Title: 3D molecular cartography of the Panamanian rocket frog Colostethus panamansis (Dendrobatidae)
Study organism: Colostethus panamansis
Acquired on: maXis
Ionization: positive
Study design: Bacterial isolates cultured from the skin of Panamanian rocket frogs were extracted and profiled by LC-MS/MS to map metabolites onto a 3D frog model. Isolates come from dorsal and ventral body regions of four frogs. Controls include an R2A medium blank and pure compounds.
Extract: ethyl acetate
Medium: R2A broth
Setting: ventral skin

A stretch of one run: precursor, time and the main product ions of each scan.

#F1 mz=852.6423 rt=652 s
107.105 6
111.110 4
116.987 4
135.164 5
181.073 4
194.077 4
220.071 12
221.075 4
237.142 4
245.127 4
252.179 4
268.106 5
274.146 4
329.172 4
335.145 4
347.139 4
368.446 6
386.469 5
391.164 4
433.157 4
467.362 5
483.335 4
493.136 5
549.576 100
550.585 43
550.666 4
551.580 12
714.235 4

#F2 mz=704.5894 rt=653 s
97.008 7
109.120 9
121.120 8
123.070 7
123.138 7
135.140 11
136.097 7
233.259 14
284.217 7
291.164 8
314.324 8
316.189 7
355.213 7
356.130 6
358.186 8
364.168 7
368.450 24
369.449 23
386.462 49
387.457 11
388.460 10
392.373 8
561.581 10
562.578 7
563.596 100
564.595 57
565.606 9
566.602 7

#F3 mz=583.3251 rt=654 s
133.078 40
183.183 41
183.985 41
195.088 46
197.801 41
225.161 42
245.132 100
249.271 47
250.191 40
255.141 56
264.182 48
275.184 44
297.175 56
302.159 91
304.300 61
320.203 47
322.202 52
323.297 45
333.256 75
336.202 41
392.363 43
424.250 42
484.229 41
515.367 69
558.096 80
580.629 53
581.351 42
581.414 50

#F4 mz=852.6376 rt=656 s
121.083 5
123.139 4
135.140 4
206.133 6
219.247 5
237.260 5
282.105 5
286.122 6
294.732 5
304.116 5
331.310 4
337.188 4
341.211 4
368.447 12
369.451 4
386.466 11
388.469 5
389.190 4
479.246 5
507.086 4
532.387 5
549.574 100
550.573 50
551.597 10
631.233 5
768.636 4
769.632 5
798.638 5

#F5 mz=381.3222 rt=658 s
112.092 9
126.111 14
130.080 9
149.158 11
157.160 11
186.121 9
193.109 10
199.121 8
206.116 12
206.155 8
208.131 8
234.151 9
249.149 9
266.170 11
280.235 10
291.212 26
293.227 10
320.187 8
327.283 8
336.284 13
336.411 9
337.287 11
346.325 7
349.395 9
354.429 100
366.430 77
379.307 8
379.375 9

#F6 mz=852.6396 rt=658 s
97.114 7
106.083 5
109.122 4
134.077 5
152.092 6
165.110 4
188.121 8
193.108 4
197.073 4
220.072 18
221.272 4
304.125 7
338.292 4
363.365 5
376.248 4
385.441 4
386.087 4
386.455 8
439.280 4
493.207 4
512.374 5
549.575 100
549.660 4
550.577 26
551.582 4
569.334 4
816.650 5
852.631 4

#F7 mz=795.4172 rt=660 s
147.089 66
158.096 42
195.127 44
226.158 41
243.177 50
261.195 38
262.237 40
266.107 41
291.137 44
293.238 56
313.116 42
317.156 39
335.237 39
386.463 84
408.448 57
409.129 49
415.314 38
421.284 46
426.242 46
441.232 51
479.247 38
506.359 40
573.370 47
581.338 42
659.456 72
705.451 100
706.465 80
745.441 42

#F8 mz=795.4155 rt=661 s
127.071 31
136.130 30
169.105 32
199.144 30
205.121 31
214.170 28
234.133 29
243.114 31
244.128 30
244.161 34
305.086 34
346.156 33
355.230 34
360.056 30
381.358 56
395.237 32
403.334 34
410.251 28
427.310 35
433.118 33
440.192 33
473.220 32
479.358 31
587.195 38
656.283 31
705.462 100
749.443 31
753.811 31

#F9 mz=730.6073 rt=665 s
109.120 5
135.137 5
149.155 9
151.171 3
156.043 3
197.107 4
261.304 3
265.294 10
266.302 4
279.307 4
294.326 11
296.183 3
325.345 6
339.338 5
351.270 4
368.444 3
382.067 3
386.462 4
387.460 3
437.176 3
589.614 100
590.615 50
591.627 28
592.635 11

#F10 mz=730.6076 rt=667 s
95.100 5
109.118 4
121.123 3
135.136 7
163.176 3
265.293 5
279.319 4
294.320 6
308.342 5
325.328 6
368.453 4
416.218 3
589.612 100
590.615 27
591.615 27
592.628 13
593.629 5

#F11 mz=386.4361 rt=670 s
95.099 14
98.112 9
125.155 5
128.093 4
157.065 5
160.132 5
166.131 4
172.120 5
175.102 4
193.192 4
196.127 5
207.156 4
223.094 10
225.079 23
235.216 4
241.196 4
267.030 4
289.303 7
296.171 4
299.099 7
314.188 5
321.329 6
354.433 28
366.430 18
367.430 9
368.445 100
369.448 12
384.437 20

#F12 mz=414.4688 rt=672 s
109.119 18
111.094 6
111.111 5
124.095 5
135.102 6
135.136 8
140.091 7
155.108 5
159.002 5
181.087 5
197.133 8
209.218 5
211.174 5
223.150 6
248.140 5
257.195 9
282.201 7
293.219 5
305.149 7
317.192 5
352.270 7
379.467 17
381.331 5
383.227 5
396.483 100
397.490 30
398.486 8
412.139 6

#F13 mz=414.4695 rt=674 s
95.100 12
109.117 4
112.091 6
118.106 7
121.088 5
137.146 5
151.097 5
156.100 5
161.157 4
167.129 5
177.004 4
185.092 7
191.090 4
228.063 4
249.238 4
267.119 4
267.171 5
291.214 7
306.332 4
325.064 4
329.718 5
336.296 4
341.236 4
378.464 29
379.451 5
381.354 9
396.482 100
398.490 6

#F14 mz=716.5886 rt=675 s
95.106 8
107.106 4
139.105 4
139.127 4
187.055 4
197.904 4
237.256 5
247.275 6
277.258 5
280.318 4
291.178 4
319.270 12
355.189 4
357.277 5
396.484 4
397.215 4
398.242 4
399.316 4
414.497 6
419.269 4
422.297 4
456.341 4
550.594 6
564.610 5
575.590 100
576.599 43
577.619 31
578.609 5

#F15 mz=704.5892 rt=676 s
97.119 4
121.123 5
237.261 5
239.276 5
251.275 4
294.327 9
325.339 4
355.122 5
367.280 4
414.498 3
421.289 5
561.576 23
562.578 10
563.593 100
564.593 42
565.592 14

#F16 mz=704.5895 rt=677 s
95.098 8
109.116 7
111.137 3
135.141 6
137.152 6
215.026 3
233.263 3
236.143 3
237.257 6
239.275 6
294.324 6
311.298 4
313.323 4
325.326 4
421.291 4
466.347 3
561.575 24
562.575 11
563.590 100
564.594 35
565.599 8
566.601 5

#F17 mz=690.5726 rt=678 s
113.091 7
135.134 7
156.965 8
172.111 7
173.154 8
207.138 7
280.297 14
299.236 9
313.324 7
316.187 8
321.285 12
333.258 7
361.286 7
369.297 13
379.344 7
381.227 7
385.274 8
387.093 8
388.473 9
409.249 7
414.473 9
418.504 8
436.178 9
547.560 14
549.572 100
550.578 52
551.582 13
552.596 9

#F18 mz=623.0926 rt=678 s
269.976 6
274.981 5
287.992 4
289.988 8
330.006 6
332.007 12
334.008 6
352.020 9
354.010 5
374.024 6
394.031 23
396.029 4
414.040 21
416.038 15
456.061 20
457.060 4
458.053 7
476.070 25
478.065 39
479.065 8
540.091 100
541.097 14
558.104 40
559.100 5

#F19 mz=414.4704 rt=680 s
95.098 9
118.109 9
121.123 7
125.157 7
135.138 7
144.096 7
149.090 8
163.139 7
179.200 6
194.177 6
195.011 7
201.151 9
215.170 9
225.104 8
238.257 7
253.153 7
257.098 7
285.140 7
315.121 7
343.160 7
358.360 8
366.095 6
376.231 6
381.345 29
383.470 10
396.481 100
397.482 24
412.481 8

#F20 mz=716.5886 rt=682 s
95.097 6
100.091 3
123.135 7
153.151 5
219.245 3
237.262 7
251.279 3
265.290 5
266.306 4
280.309 4
327.182 4
339.346 4
352.092 4
357.249 3
419.330 3
563.581 3
573.567 6
575.593 100
576.598 56
577.601 19
578.614 5

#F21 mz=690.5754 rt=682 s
95.100 12
109.117 5
140.094 3
151.132 4
219.236 3
239.277 6
249.054 4
280.305 4
286.153 4
305.141 4
311.306 5
313.323 7
321.280 4
337.310 4
339.344 4
357.199 5
365.171 5
391.299 4
391.331 5
393.311 4
409.038 5
436.277 4
455.350 4
549.575 100
550.580 33
551.586 21
552.596 5
618.374 4

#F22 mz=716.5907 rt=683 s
121.119 4
135.136 5
149.157 3
237.258 5
238.184 3
280.305 5
391.346 3
575.594 100
576.596 30
577.595 12
578.591 4

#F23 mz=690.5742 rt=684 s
95.096 4
97.079 4
97.119 4
107.105 5
137.153 5
149.160 11
157.035 4
205.038 4
207.128 4
211.237 5
237.262 5
239.285 8
251.148 4
270.295 4
280.305 7
307.058 4
311.311 5
319.280 4
333.295 4
357.201 4
391.347 9
392.366 8
395.296 4
454.352 4
547.581 6
549.572 100
550.578 33
551.583 21

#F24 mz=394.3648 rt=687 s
118.108 15
120.097 39
144.066 14
154.144 16
178.159 20
180.131 13
185.161 16
215.135 22
224.165 16
231.147 33
236.199 43
249.235 27
250.217 35
269.187 16
270.243 18
275.127 17
277.233 29
291.219 17
296.250 19
306.252 14
327.292 14
334.164 23
334.212 14
334.294 20
336.280 40
350.205 17
391.333 13
392.378 100

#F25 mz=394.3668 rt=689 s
120.099 23
147.085 7
167.092 6
168.122 6
170.106 6
194.113 6
232.152 5
236.165 7
236.199 8
241.132 6
250.217 11
263.188 7
266.224 6
275.989 5
283.085 6
283.140 8
286.300 6
291.216 9
293.147 6
295.235 5
305.301 5
333.252 5
336.280 11
337.075 5
348.255 5
348.297 5
350.264 8
392.374 100

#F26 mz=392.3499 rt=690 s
120.099 53
121.099 28
130.088 31
148.965 28
157.101 36
165.101 45
176.139 29
179.132 38
186.115 56
187.077 31
187.127 42
224.132 31
231.147 91
232.149 38
238.203 31
249.135 33
250.191 33
250.217 100
251.220 42
264.242 48
276.188 31
279.131 28
281.157 34
337.271 31
350.270 28
373.353 30
390.303 41
390.361 31

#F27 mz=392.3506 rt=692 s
98.117 28
99.074 40
118.926 25
120.096 100
123.063 26
134.059 33
139.107 32
149.047 24
155.130 25
187.080 23
197.192 28
218.192 25
223.165 24
232.122 26
232.183 24
236.199 38
237.203 35
250.185 26
250.217 68
265.239 23
286.149 26
323.284 32
331.207 23
344.321 30
346.177 25
348.195 22
390.337 42
390.369 69

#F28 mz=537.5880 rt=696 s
123.098 5
140.090 3
162.127 4
207.066 3
207.241 3
225.073 4
241.247 5
246.064 4
255.058 3
256.300 6
270.010 3
281.337 11
282.323 100
283.073 5
283.326 28
285.084 5
287.206 4
291.200 5
299.355 13
300.353 8
307.165 4
311.350 5
322.355 4
435.389 3
461.349 5
462.351 3
486.385 5
517.335 3

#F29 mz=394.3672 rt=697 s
95.104 7
97.007 7
107.100 6
120.103 11
133.141 6
134.065 7
135.134 6
161.100 8
176.097 7
179.144 7
180.142 6
197.165 8
202.089 7
211.203 6
220.161 7
230.113 6
231.154 7
249.150 7
250.212 9
293.185 7
295.143 8
335.235 10
336.329 6
348.230 6
352.815 8
377.371 6
378.339 6
392.377 100

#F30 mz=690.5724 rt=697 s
95.099 4
137.151 3
219.245 5
237.255 5
239.273 8
280.308 5
313.327 4
394.396 10
395.396 3
549.575 100
550.576 41
551.585 14

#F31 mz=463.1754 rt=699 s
97.081 5
149.068 5
167.083 8
179.149 4
207.065 14
209.048 4
209.069 4
209.158 12
211.055 5
223.099 45
224.098 13
225.078 96
226.082 12
226.196 4
227.058 18
228.057 10
247.053 5
281.097 16
283.069 8
284.076 7
285.056 13
299.108 100
300.113 32
301.107 18
355.127 15
356.122 4
394.387 6
420.254 4

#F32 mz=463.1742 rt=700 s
112.099 4
128.085 4
146.093 5
167.086 8
173.124 4
187.125 5
207.062 14
209.164 14
211.071 5
223.098 43
225.078 100
226.078 24
226.191 11
227.061 9
228.060 7
233.145 4
267.049 10
281.095 11
283.078 10
285.054 9
299.107 80
300.110 29
301.104 5
302.104 6
355.123 12
359.087 8
418.260 8
420.249 4

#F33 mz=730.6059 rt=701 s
109.116 6
149.154 5
164.030 3
184.103 4
193.224 3
211.116 3
239.269 4
251.274 6
265.290 7
280.307 4
294.325 5
325.326 6
326.346 5
339.344 6
394.406 4
450.457 3
487.381 4
589.611 100
590.620 47
591.628 47
592.639 9
593.626 4
727.620 6

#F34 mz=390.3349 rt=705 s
107.102 53
120.104 85
123.060 47
135.143 54
138.965 61
161.152 48
163.179 47
173.127 50
176.142 75
186.142 82
193.116 60
194.129 64
203.070 58
207.100 100
207.129 63
219.107 88
229.134 46
263.119 50
286.138 47
300.113 46
310.095 65
323.200 56
345.201 54
351.123 46
356.318 54
365.214 53
370.437 49
374.256 49

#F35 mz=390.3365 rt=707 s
97.011 35
98.115 50
107.105 43
111.095 30
120.100 100
121.123 36
129.079 33
130.108 44
133.120 42
146.051 36
150.128 31
175.134 29
176.092 30
179.170 39
187.126 28
199.146 31
208.071 32
225.078 33
230.126 28
231.142 44
241.177 27
241.225 37
309.203 30
313.162 28
317.263 35
333.139 34
355.333 28
388.332 56

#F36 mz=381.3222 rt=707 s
100.039 15
101.094 12
103.142 15
116.031 13
126.110 16
134.064 11
138.126 11
149.086 16
176.093 11
180.128 12
189.108 16
195.102 10
196.101 11
206.145 17
225.198 33
234.148 58
238.090 11
251.083 11
253.143 12
276.127 13
279.218 15
291.176 14
291.214 100
292.219 42
321.174 13
322.213 10
336.282 68
337.287 12

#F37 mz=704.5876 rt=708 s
111.135 5
121.120 6
133.111 6
165.191 5
223.099 9
225.089 5
233.259 4
239.279 5
240.283 5
261.189 5
285.059 6
294.329 5
299.098 5
300.101 4
311.315 4
313.314 4
325.324 5
355.129 14
356.131 9
359.081 9
373.143 6
393.368 4
429.161 4
561.578 21
562.575 11
563.590 100
564.594 41
565.599 11

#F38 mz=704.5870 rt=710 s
109.117 9
112.142 4
133.102 3
140.092 4
167.085 4
223.104 7
225.086 6
267.043 6
293.293 4
294.329 4
297.128 3
299.114 10
300.109 7
301.103 4
345.066 4
355.127 14
356.119 5
357.118 8
359.086 17
360.119 4
371.151 5
374.143 4
429.160 7
561.576 23
562.576 6
563.594 100
564.595 42
565.592 9

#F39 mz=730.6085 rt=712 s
95.099 5
111.136 7
121.121 4
123.061 4
135.136 3
149.150 5
164.036 4
226.115 3
233.266 4
251.280 5
262.989 3
265.294 6
290.211 3
294.333 6
301.176 4
322.366 3
326.326 4
589.613 100
590.620 42
591.633 31
592.638 10
592.784 3
727.640 3

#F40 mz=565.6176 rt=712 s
109.114 3
155.124 3
205.185 3
281.341 16
282.326 98
283.327 20
284.332 3
295.983 3
299.354 27
300.357 4
309.378 12
310.256 3
310.362 100
311.331 7
311.363 19
312.375 10
327.389 13
395.285 3
475.253 4
517.338 5
562.486 9

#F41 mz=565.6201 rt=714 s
99.057 3
137.116 3
237.149 4
250.185 3
256.303 5
258.150 4
281.339 14
282.324 66
283.324 24
284.338 6
299.356 26
300.351 4
301.363 3
307.200 6
309.378 15
310.360 100
311.363 19
327.394 20
328.391 4
477.304 3
562.490 7
563.446 6

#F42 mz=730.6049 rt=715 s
97.112 7
104.909 5
120.983 5
129.008 6
135.140 12
163.177 5
165.083 6
209.143 5
212.093 6
247.275 9
261.296 8
265.294 12
294.320 16
307.129 5
326.324 6
339.344 12
353.386 6
445.344 6
495.188 6
564.603 11
586.583 6
589.615 100
590.618 62
591.629 65
592.624 28
593.649 9
727.624 8
728.105 7

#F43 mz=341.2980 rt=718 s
95.101 87
97.120 54
107.128 86
109.083 65
120.029 82
139.099 62
155.127 56
169.110 59
175.178 54
178.110 57
179.061 53
191.156 68
191.176 57
214.111 62
217.187 70
222.109 60
225.124 57
227.138 63
235.166 74
237.071 54
238.218 51
250.090 63
259.175 75
282.228 62
284.150 59
297.144 72
298.218 100
322.364 53

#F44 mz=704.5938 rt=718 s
109.121 9
111.124 5
115.105 5
133.112 9
167.080 5
225.082 6
239.278 6
267.041 5
285.051 6
286.058 5
299.110 11
302.123 5
303.061 5
325.322 9
327.188 5
355.132 17
356.135 8
360.087 6
361.083 7
371.162 9
373.131 7
499.350 6
503.394 5
561.585 24
562.584 9
563.592 100
564.597 36
565.606 13

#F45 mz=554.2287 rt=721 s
167.086 6
207.062 6
209.047 4
223.099 85
224.100 20
225.080 90
226.078 17
227.072 12
267.041 16
269.028 9
281.097 15
282.103 3
283.082 4
285.056 61
286.057 13
287.054 10
297.124 9
299.111 97
300.109 19
301.106 16
303.071 12
355.128 100
356.129 31
357.124 24
359.086 8
371.161 13
373.141 13
551.715 6

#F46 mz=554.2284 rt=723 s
167.082 7
207.063 8
223.100 99
224.100 22
225.079 87
226.080 20
227.071 8
267.043 17
268.046 5
269.024 9
281.095 20
282.096 6
283.080 6
285.056 61
286.056 12
287.056 7
297.132 7
299.110 93
300.113 24
301.107 15
303.070 20
355.128 100
356.128 37
357.125 19
358.121 5
359.086 5
371.163 15
373.149 11

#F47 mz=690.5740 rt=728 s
109.116 6
111.100 4
121.119 4
123.139 4
135.137 3
219.250 5
237.259 5
239.276 6
280.304 7
311.309 6
313.327 5
363.274 3
549.576 100
550.583 50
551.588 11

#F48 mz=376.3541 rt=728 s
118.104 16
139.075 24
149.085 36
151.094 19
176.135 14
186.048 14
200.093 14
221.170 15
223.097 16
229.067 13
235.115 13
249.077 13
250.127 13
262.163 21
269.115 16
271.241 34
294.328 15
310.166 17
318.076 14
319.267 17
320.274 13
330.135 15
330.159 17
336.253 15
358.370 21
373.329 17
374.284 15
374.371 100

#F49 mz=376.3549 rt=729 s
126.122 16
149.084 31
156.124 13
156.169 11
157.107 11
158.092 12
158.143 12
179.097 11
191.150 16
195.052 14
200.106 10
215.139 13
218.200 16
219.057 16
231.063 13
243.251 11
249.086 12
268.277 10
273.100 19
291.206 13
296.219 11
311.183 11
315.253 10
332.144 14
337.314 12
360.261 10
374.364 100
374.436 10

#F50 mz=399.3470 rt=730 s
99.103 40
119.101 45
120.929 38
142.124 39
148.040 32
168.163 40
173.164 42
176.157 31
193.157 44
193.239 42
197.152 38
202.170 32
207.154 51
212.182 38
231.109 35
239.833 37
267.166 40
279.210 36
280.201 35
291.211 59
293.292 42
296.184 37
296.344 31
319.358 44
336.279 100
337.398 47
338.244 34
397.341 35

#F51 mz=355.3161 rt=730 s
96.102 94
108.107 68
110.124 64
112.087 57
136.062 63
137.115 59
138.158 75
147.146 64
151.176 61
153.057 76
163.125 62
166.041 65
166.073 68
167.078 94
168.100 68
179.098 72
180.173 70
182.115 62
211.179 64
218.082 64
248.127 61
249.260 62
266.152 73
277.323 66
293.179 73
301.344 70
335.352 75
336.351 100
